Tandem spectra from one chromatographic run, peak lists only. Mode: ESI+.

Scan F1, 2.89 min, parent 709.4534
245.190 31
247.202 42
256.304 46
291.231 70
597.277 58
700.944 999
701.444 86
709.455 973

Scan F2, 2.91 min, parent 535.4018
256.300 976
257.303 999
535.403 47

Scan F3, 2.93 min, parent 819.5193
256.293 27
466.356 39
634.593 96
747.331 46
759.378 44
801.473 23
802.482 23
811.011 592
811.508 36
819.521 999

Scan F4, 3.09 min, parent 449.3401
59.063 460
319.267 25
367.281 270
389.261 56
431.377 93
449.338 999

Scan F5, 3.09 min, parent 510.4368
133.088 45
184.072 153
256.297 38
343.330 34
449.235 97
452.416 64
492.345 91
493.411 628
493.443 34
510.430 999

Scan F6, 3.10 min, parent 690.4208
184.073 103
291.230 47
300.291 57
300.327 59
575.500 102
628.187 40
681.893 201
681.922 232
682.423 42
690.429 999

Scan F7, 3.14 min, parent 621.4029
121.062 37
209.120 48
247.206 37
257.081 51
291.235 37
549.823 128
612.891 999
613.391 117
621.405 973

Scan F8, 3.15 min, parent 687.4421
149.020 64
279.163 95
297.332 44
391.288 214
392.283 131
392.310 41
615.851 59
669.527 48
678.934 855
687.451 999

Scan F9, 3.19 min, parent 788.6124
309.207 315
310.214 152
383.248 115
443.268 910
444.270 999
603.536 850
636.492 185
654.516 164
728.543 765
771.578 226

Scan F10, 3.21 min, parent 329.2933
98.984 341
174.990 147
176.987 139
252.999 146
273.259 138
311.237 147
311.354 271
312.154 115
312.293 137
329.294 999

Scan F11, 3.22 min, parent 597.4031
203.142 34
219.174 999
319.120 36
580.364 42
597.395 532

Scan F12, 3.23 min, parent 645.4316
301.075 31
301.141 999
367.280 147
585.402 49
645.435 376

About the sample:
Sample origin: Mus musculus
Strain: C57BL/6
Material: dorsal root ganglia
Time: 24 weeks of age
Treatment: high-fat diet
Title: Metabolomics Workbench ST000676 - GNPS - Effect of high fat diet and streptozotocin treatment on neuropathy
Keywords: Metabolomics Workbench, ST000676, MS analysis
